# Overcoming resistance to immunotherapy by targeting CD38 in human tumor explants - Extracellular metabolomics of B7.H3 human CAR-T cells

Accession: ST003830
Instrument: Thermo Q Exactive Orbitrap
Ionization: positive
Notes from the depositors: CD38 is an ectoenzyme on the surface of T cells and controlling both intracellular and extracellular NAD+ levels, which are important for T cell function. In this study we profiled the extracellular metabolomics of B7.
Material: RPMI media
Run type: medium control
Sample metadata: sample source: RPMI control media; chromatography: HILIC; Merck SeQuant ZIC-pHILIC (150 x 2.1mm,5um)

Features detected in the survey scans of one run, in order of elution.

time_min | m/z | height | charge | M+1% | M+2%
10.75 | 556.794 | 3.4e5 | - | - | -
10.75 | 620.800 | 3.3e5 | - | - | -
10.75 | 476.828 | 3.0e5 | - | - | -
10.75 | 196.961 | 2.6e5 | - | - | -
10.77 | 438.843 | 2.0e6 | - | - | -
10.77 | 658.742 | 2.6e5 | - | - | -
10.79 | 128.034 | 1.1e6 | - | - | -
10.85 | 176.962 | 7.0e5 | - | - | -
10.85 | 540.835 | 4.9e5 | - | - | -
10.85 | 218.066 | 3.3e5 | - | - | -
10.85 | 335.074 | 2.8e5 | - | - | -
10.85 | 248.088 | 2.8e5 | - | - | -
10.86 | 460.825 | 4.3e5 | - | - | -
10.86 | 358.876 | 4.2e5 | - | - | -
10.86 | 313.052 | 3.6e5 | - | - | -
10.88 | 223.075 | 1.0e6 | - | - | -
10.88 | 309.129 | 9.1e5 | - | - | -
10.88 | 142.948 | 5.7e5 | - | - | -
10.88 | 198.097 | 5.3e5 | - | - | -
10.90 | 239.139 | 1.9e6 | - | - | -
10.90 | 339.103 | 6.3e5 | - | - | -
10.90 | 495.220 | 4.0e5 | - | - | -
10.90 | 150.055 | 3.2e5 | - | - | -
10.90 | 236.928 | 3.1e5 | - | - | -
10.90 | 246.061 | 2.7e5 | - | - | -
10.92 | 347.072 | 5.3e5 | - | - | -
10.92 | 295.150 | 3.6e5 | - | - | -
10.92 | 233.113 | 3.5e5 | - | - | -
10.94 | 203.053 | 8.3e5 | - | - | -
10.94 | 248.113 | 4.7e5 | - | - | -
10.94 | 293.145 | 4.1e5 | - | - | -
10.94 | 149.071 | 4.0e5 | - | - | -
10.96 | 194.085 | 8.1e5 | - | - | -
10.96 | 300.082 | 4.9e5 | - | - | -
10.96 | 247.092 | 4.8e5 | - | - | -
10.96 | 380.858 | 3.2e5 | - | - | -
10.96 | 958.402 | 2.8e5 | 2 | 88 | -
10.96 | 294.082 | 2.7e5 | - | - | -
10.98 | 245.077 | 9.5e5 | - | - | -
10.98 | 524.225 | 2.7e5 | - | - | -
